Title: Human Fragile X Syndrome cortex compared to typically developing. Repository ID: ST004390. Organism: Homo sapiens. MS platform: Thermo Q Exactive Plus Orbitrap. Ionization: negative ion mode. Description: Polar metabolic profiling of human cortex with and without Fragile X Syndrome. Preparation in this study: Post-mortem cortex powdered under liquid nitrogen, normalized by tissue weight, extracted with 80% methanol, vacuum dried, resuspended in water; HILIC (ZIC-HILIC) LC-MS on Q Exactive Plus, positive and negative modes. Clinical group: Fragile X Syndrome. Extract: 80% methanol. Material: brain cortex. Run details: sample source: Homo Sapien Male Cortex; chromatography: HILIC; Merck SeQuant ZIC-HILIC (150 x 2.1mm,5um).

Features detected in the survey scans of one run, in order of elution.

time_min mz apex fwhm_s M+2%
0.33 176.894 3.0e4 39 -
0.35 196.903 5.8e4 42 -
0.38 216.853 6.3e4 34 -
0.42 115.075 2.2e5 10 -
0.52 121.028 2.3e5 6 -
0.52 149.046 6.2e4 18 -
0.52 146.035 5.3e4 16 -
0.52 202.073 3.6e4 7 -
0.62 88.039 2.6e5 7 -
0.62 114.055 1.9e5 20 -
0.62 200.093 4.0e4 15 -
0.64 122.035 9.4e4 16 -
0.64 96.055 5.9e4 16 -
0.64 213.089 5.2e4 13 -
0.64 135.030 4.5e4 6 -
0.64 216.089 4.4e4 15 -
0.64 212.094 3.6e4 15 -
0.64 150.030 3.6e4 15 -
0.64 191.057 3.1e4 16 -
0.64 113.034 3.0e4 23 -
0.64 135.970 2.9e4 47 -
0.67 90.008 2.2e5 39 -
0.67 131.035 1.8e5 15 -
0.67 146.071 7.2e4 16 -
0.67 187.062 5.6e4 15 -
0.67 183.067 4.1e4 16 -
0.67 119.060 4.0e4 15 -
0.67 190.073 3.7e4 16 -
0.67 89.013 3.4e4 16 -
0.67 158.046 3.1e4 16 -
0.67 162.959 3.0e4 12 -
0.67 184.062 3.0e4 15 -
0.67 174.078 2.9e4 12 -
0.67 127.050 2.9e4 34 -
0.69 137.939 2.9e4 69 -
0.77 88.039 2.5e5 6 -
0.77 130.050 2.9e4 55 -
0.79 128.034 3.0e5 19 -
0.79 143.107 2.3e5 6 -
0.79 131.035 1.5e5 4 -
0.79 164.082 3.8e4 31 -
0.81 121.028 2.4e5 22 -
0.86 162.959 3.5e4 10 -
0.89 111.019 1.2e5 31 -
0.89 164.046 6.3e4 9 -
0.89 146.035 4.5e4 19 -
0.89 156.056 3.6e4 18 -
0.89 191.093 3.4e4 9 -
0.89 174.078 2.9e4 10 -
0.91 114.055 2.1e5 23 -
0.91 84.008 2.9e4 63 -
0.94 135.030 3.7e4 23 -
0.96 137.060 3.9e4 83 -
0.96 191.057 3.2e4 12 -
0.96 166.065 3.0e4 55 -
1.08 150.066 1.6e5 25 -
1.08 147.067 1.5e5 7 -
1.08 122.035 1.4e5 18 -
1.08 110.035 1.2e5 18 -
1.08 213.089 7.4e4 6 -
1.08 149.046 7.4e4 9 -
1.08 108.055 7.2e4 22 -
1.08 134.071 6.9e4 19 -
1.08 190.073 6.3e4 7 -
1.08 202.073 5.9e4 6 -
1.08 97.039 5.7e4 18 -
1.08 160.051 5.7e4 19 -
1.08 187.062 5.5e4 15 -
1.08 116.024 5.5e4 19 -
1.08 210.078 5.4e4 7 -
1.08 216.089 5.4e4 6 -
1.08 165.077 5.1e4 18 -
1.08 161.082 5.1e4 19 -
1.08 184.062 4.7e4 18 -
1.08 152.046 4.7e4 18 -
1.08 119.024 4.6e4 6 -
1.08 183.067 4.6e4 7 -
1.08 150.030 4.4e4 19 -
1.08 225.089 4.4e4 6 -
1.08 201.077 4.3e4 6 -
1.08 158.071 4.1e4 19 -
1.08 162.078 4.1e4 6 -
1.08 191.093 4.0e4 6 -
1.08 119.060 4.0e4 20 -
1.08 135.067 4.0e4 18 -
1.08 166.061 3.6e4 18 -
1.08 142.040 3.5e4 6 -
1.08 139.050 3.3e4 20 -
1.08 196.062 3.3e4 6 -
1.08 120.019 3.3e4 6 -
1.08 140.045 3.3e4 19 -
1.08 214.072 3.3e4 6 -
1.11 153.091 4.4e4 74 -
1.13 121.028 2.7e5 13 -
1.13 213.143 3.1e4 74 -
1.15 110.999 6.7e4 64 -
1.15 228.932 3.4e4 18 -
1.20 160.051 5.5e4 13 -
1.20 200.093 4.7e4 4 -
1.20 119.024 4.1e4 12 -
1.20 216.089 4.1e4 4 -
1.20 239.105 3.5e4 3 -
1.20 199.133 3.2e4 51 -
1.20 203.093 3.1e4 23 -
1.23 113.047 4.0e4 15 -
1.25 188.939 4.1e4 60 -
1.25 91.039 3.6e4 85 -
1.25 110.975 3.0e4 53 -
1.25 126.055 2.9e4 47 -
1.28 212.093 4.9e4 15 -
1.28 158.071 4.3e4 7 -
1.28 201.077 4.1e4 15 -
1.28 148.043 3.6e4 20 -
1.28 152.045 3.5e4 13 -
1.28 135.044 3.4e4 51 -
1.28 206.046 3.3e4 29 -
1.28 127.050 3.2e4 15 -
1.35 90.008 2.2e5 81 -
1.35 134.071 4.6e4 9 -
1.35 158.046 3.8e4 7 -
1.35 210.078 3.6e4 9 -
1.35 135.066 3.3e4 7 -
1.35 144.110 3.0e4 64 -
1.37 92.727 5.9e4 6 -
1.37 107.049 4.0e4 29 -
1.37 87.617 3.7e4 7 -
1.37 237.089 3.0e4 5 -
1.40 121.028 2.9e5 54 -
1.40 804.532 6.0e4 12 -
1.40 380.761 4.2e4 9 -
1.40 123.901 3.6e4 19 -
1.40 463.265 7.4e4 9 -
1.40 451.806 3.0e4 10 -
1.40 661.440 3.0e4 8 -
1.40 450.257 3.0e4 10 -
1.42 838.561 3.2e5 12 18
1.42 392.761 2.7e5 9 -
1.42 883.536 2.5e5 12 -
1.42 810.529 2.3e5 10 -
1.42 418.777 1.6e5 9 -
1.42 833.521 1.3e5 10 -
1.42 98.396 1.0e5 10 -
1.42 909.551 9.9e4 12 -
1.42 861.552 9.5e4 15 -
1.42 822.543 7.6e4 12 -
1.42 747.520 7.4e4 10 -
1.42 881.520 6.1e4 7 -
1.42 92.839 5.9e4 9 -
1.42 462.257 5.7e4 9 -
1.42 808.512 5.5e4 7 -
1.42 98.508 4.9e4 10 -
1.42 774.533 4.5e4 7 -
1.42 817.581 3.8e4 7 -
1.42 871.535 3.8e4 9 -
1.42 474.259 3.3e4 9 -
1.43 379.753 1.7e5 9 -
1.43 421.227 1.7e5 11 -
1.43 589.366 9.6e4 10 -
1.43 493.336 6.7e4 13 -
1.43 426.341 4.9e4 8 -
1.43 406.777 4.9e4 9 -
1.43 415.753 3.9e4 8 -
1.43 386.761 2.9e4 7 -
1.45 863.566 1.3e5 13 -
1.45 812.546 1.2e5 12 -
1.45 87.618 9.6e4 9 -
1.45 809.519 8.9e4 13 -
1.45 814.561 8.7e4 12 -
1.45 404.761 6.8e4 10 -
1.45 807.504 6.3e4 7 -
1.45 405.769 5.8e4 9 -
1.45 862.609 4.9e4 13 -
1.45 163.076 4.7e4 10 -
1.45 874.609 4.7e4 12 -
1.45 876.587 4.1e4 6 -
1.45 87.729 4.1e4 9 -
1.45 913.583 3.8e4 7 -
1.45 100.515 3.3e4 9 -
1.45 914.640 3.2e4 6 -
1.45 689.897 3.2e4 10 -
1.45 393.263 1.5e5 10 -
1.45 370.279 1.4e5 15 -
1.45 561.380 8.3e4 19 -
1.45 479.320 3.4e4 15 -
1.45 465.304 3.1e4 13 -
1.47 902.642 2.7e5 15 -
1.47 878.604 2.2e5 15 26
1.47 807.550 1.7e5 12 -
1.47 886.607 9.3e4 13 -
1.47 820.572 7.5e4 19 -
1.47 81.658 7.3e4 6 -
1.47 381.232 5.0e4 26 -
1.47 603.381 4.9e4 12 -
1.47 98.738 4.4e4 10 -
1.47 778.516 3.9e4 9 -
1.47 419.257 3.9e4 17 -
1.47 419.781 3.3e4 9 -
1.48 239.059 1.5e5 28 -
1.48 427.300 7.5e4 16 -
1.50 918.634 2.0e5 15 -
1.50 131.035 2.0e5 6 -
1.50 916.657 1.6e5 12 -
1.50 932.652 1.5e5 16 -
1.50 871.475 8.9e4 9 -
1.50 757.915 7.9e4 9 -
1.50 816.577 7.5e4 13 -
1.50 294.651 7.2e4 16 -
1.50 755.918 6.7e4 9 -
1.50 876.626 6.4e4 15 -
1.50 307.195 6.4e4 25 -
1.50 407.784 4.7e4 13 -
1.50 341.196 4.3e4 25 -
1.50 228.089 3.9e4 10 -
1.50 490.276 3.4e4 8 -
1.50 339.327 3.2e4 10 -
1.50 562.383 3.3e4 17 -
1.52 85.772 2.0e5 10 -
1.52 87.329 2.0e5 10 -
1.52 81.658 1.6e5 7 -
1.52 733.907 1.6e5 6 -
1.52 85.827 1.6e5 9 -
1.52 87.385 1.6e5 12 -
1.52 920.651 1.5e5 15 -
1.52 775.953 1.3e5 12 -
1.52 762.945 1.3e5 10 -
1.52 81.714 1.2e5 7 -
1.52 784.940 1.1e5 7 -
1.52 857.460 8.7e4 6 -
1.52 778.940 8.5e4 10 -
1.52 311.296 7.9e4 16 -
1.52 87.441 7.5e4 9 -
1.52 720.899 7.0e4 9 -
1.52 85.883 7.0e4 9 -
1.52 83.216 6.2e4 9 -
1.52 358.242 6.1e4 25 -
1.52 83.272 5.4e4 6 -
1.52 87.328 4.8e4 9 -
1.52 85.771 4.7e4 7 -
1.52 87.384 4.0e4 7 -
1.52 457.247 4.0e4 14 -
1.52 85.826 3.8e4 7 -
1.52 283.281 5.4e4 26 -
1.52 342.248 4.2e4 22 -
1.52 297.047 4.2e4 22 -
1.52 692.913 3.6e4 12 -
1.52 425.258 3.2e4 25 -
1.52 498.950 3.2e4 7 -
1.52 399.268 3.0e4 20 -
1.54 770.924 2.4e5 10 -
1.54 816.456 1.5e5 14 -
1.54 802.441 1.5e5 10 -
1.54 799.963 1.5e5 12 -
1.54 223.028 1.4e5 25 -
1.54 852.980 7.5e4 7 -
1.54 441.253 6.8e4 22 -
1.55 590.310 5.3e4 32 -
1.55 489.606 5.1e4 9 -
1.55 337.184 3.0e4 16 -
1.55 376.252 3.0e4 17 -
1.55 557.634 3.0e4 7 -
1.57 864.485 1.7e5 9 -
1.57 94.554 9.6e4 9 -
1.57 774.441 8.0e4 10 -
1.57 313.079 7.2e4 20 -
1.57 92.941 7.1e4 7 -
1.57 92.997 6.4e4 7 -
1.57 225.089 5.4e4 13 -
1.57 327.190 5.2e4 20 -
1.57 791.593 4.5e4 15 -
1.57 267.153 3.5e4 13 -
1.57 285.271 1.5e5 23 -
1.57 237.089 4.3e4 6 -
1.59 269.249 2.8e5 22 -
1.59 92.024 1.6e5 12 -
1.59 397.226 1.4e5 21 -
1.59 82.040 1.2e5 17 -
1.59 966.530 7.9e4 22 -
1.59 817.460 7.7e4 13 -
1.59 323.190 4.7e4 17 -
1.59 149.009 4.5e4 16 -
1.59 303.200 3.5e4 20 -
1.59 322.214 3.4e4 7 -
1.59 534.292 3.2e4 14 -
1.60 353.200 3.2e5 17 6
1.60 337.206 1.1e5 19 -
1.60 566.643 5.3e4 7 -
1.60 335.190 5.2e4 22 -
1.60 485.280 5.0e4 25 -
1.60 511.305 4.7e4 22 -
1.60 697.358 4.1e4 28 -
1.60 634.663 4.0e4 9 -
1.60 437.268 3.9e4 29 -
1.60 609.985 3.9e4 4 -
1.62 253.217 3.0e5 20 -
1.62 91.029 2.5e5 25 -
1.62 507.273 2.5e5 22 -
1.62 102.056 2.2e5 4 -
1.62 101.998 2.1e5 6 -
1.62 101.942 2.1e5 6 -
1.62 531.273 2.1e5 21 -
1.62 279.164 1.9e5 15 -
1.62 525.303 1.8e5 25 -
1.62 313.165 1.3e5 20 -
1.62 945.005 1.1e5 12 -
1.62 279.233 1.0e5 22 -
1.62 110.035 9.5e4 9 -
1.62 283.248 6.5e4 23 -
1.62 108.019 6.3e4 7 -
1.62 138.066 5.6e4 6 -
1.62 859.977 5.5e4 6 -
1.62 283.138 4.9e4 13 -
1.62 260.638 4.9e4 6 -
1.62 838.963 4.7e4 9 -
1.62 481.258 1.1e5 19 -
1.62 275.169 1.0e5 14 -
1.62 279.127 8.1e4 12 -
1.62 608.321 7.9e4 30 -
1.62 267.233 6.6e4 26 -
1.62 323.169 4.2e4 19 -
1.62 327.233 3.9e4 21 -
1.62 640.400 3.1e4 10 -
1.64 307.159 3.0e5 14 23
1.64 483.273 2.5e5 21 -
1.64 959.021 2.2e5 12 -
1.64 931.573 1.8e5 13 -
1.64 303.233 1.5e5 20 -
1.64 972.534 1.5e5 14 -
1.64 947.521 1.5e5 17 -
1.64 745.700 1.5e5 12 -
1.64 917.575 1.2e5 14 -
1.64 337.133 9.7e4 16 -
1.64 327.180 9.4e4 26 -
1.64 342.265 9.4e4 19 -
1.64 533.290 9.4e4 22 -
1.64 935.008 8.4e4 9 -
1.64 951.513 8.4e4 12 -
1.64 134.046 7.9e4 14 -
1.64 242.220 7.2e4 21 -
1.64 261.646 6.5e4 26 -
1.64 137.060 4.3e4 6 -
1.64 243.196 4.1e4 14 -
1.64 268.147 3.3e4 4 -
1.64 321.211 1.0e5 23 -
1.64 600.976 6.0e4 12 -
1.64 281.142 3.0e4 19 -
1.66 282.252 1.3e5 27 -
1.66 918.058 1.0e5 13 -
1.66 255.222 8.3e4 14 -
1.66 965.527 8.0e4 13 -
1.66 299.259 7.8e4 16 -
1.66 736.692 7.6e4 7 -
1.66 105.059 5.5e4 12 -
1.66 267.197 4.5e4 13 -
1.66 239.201 3.7e4 14 -
1.66 525.283 3.3e4 12 -
1.66 368.281 2.9e4 17 -
1.66 620.320 2.9e4 6 -
1.67 297.244 2.2e5 21 -
1.67 643.289 1.6e5 21 -
1.67 269.131 7.8e4 14 -
1.67 225.186 7.2e4 14 -
1.67 319.228 4.2e4 10 -
1.67 630.339 3.9e4 13 -
1.67 546.285 3.2e4 27 -
1.67 570.736 3.1e4 6 -
1.67 482.259 3.1e4 20 -
1.67 255.364 3.1e4 14 -
1.67 359.223 2.9e4 14 -
1.69 103.669 2.4e5 13 -
1.69 248.080 2.1e5 15 -
1.69 959.525 2.0e5 13 -
1.69 958.518 1.6e5 13 -
1.69 940.499 1.6e5 17 -
1.69 903.464 1.3e5 10 -
1.69 240.979 1.1e5 8 -
1.69 279.614 1.1e5 10 -
1.69 311.223 1.0e5 14 -
1.69 103.725 9.2e4 9 -
1.69 152.995 9.1e4 33 -
1.69 944.502 9.1e4 13 -
1.69 967.032 7.3e4 14 -
1.69 928.471 7.0e4 7 -
1.69 251.096 6.3e4 9 -
1.69 233.002 5.0e4 9 -
1.69 232.876 4.4e4 9 -
1.69 622.334 3.7e4 6 -
1.69 299.202 3.5e4 13 -
1.69 523.287 1.4e5 22 -
1.69 295.228 1.0e5 14 -
1.69 573.296 8.3e4 24 -
1.69 600.642 5.8e4 10 -
1.69 295.137 4.5e4 12 -
1.69 526.306 4.1e4 25 -
1.71 101.942 2.2e5 12 -
1.71 102.111 1.5e5 10 -
1.71 918.077 1.2e5 13 -
1.71 926.989 1.2e5 13 -
1.71 942.485 9.1e4 16 -
1.71 241.072 6.9e4 14 -
1.71 254.221 5.3e4 23 -
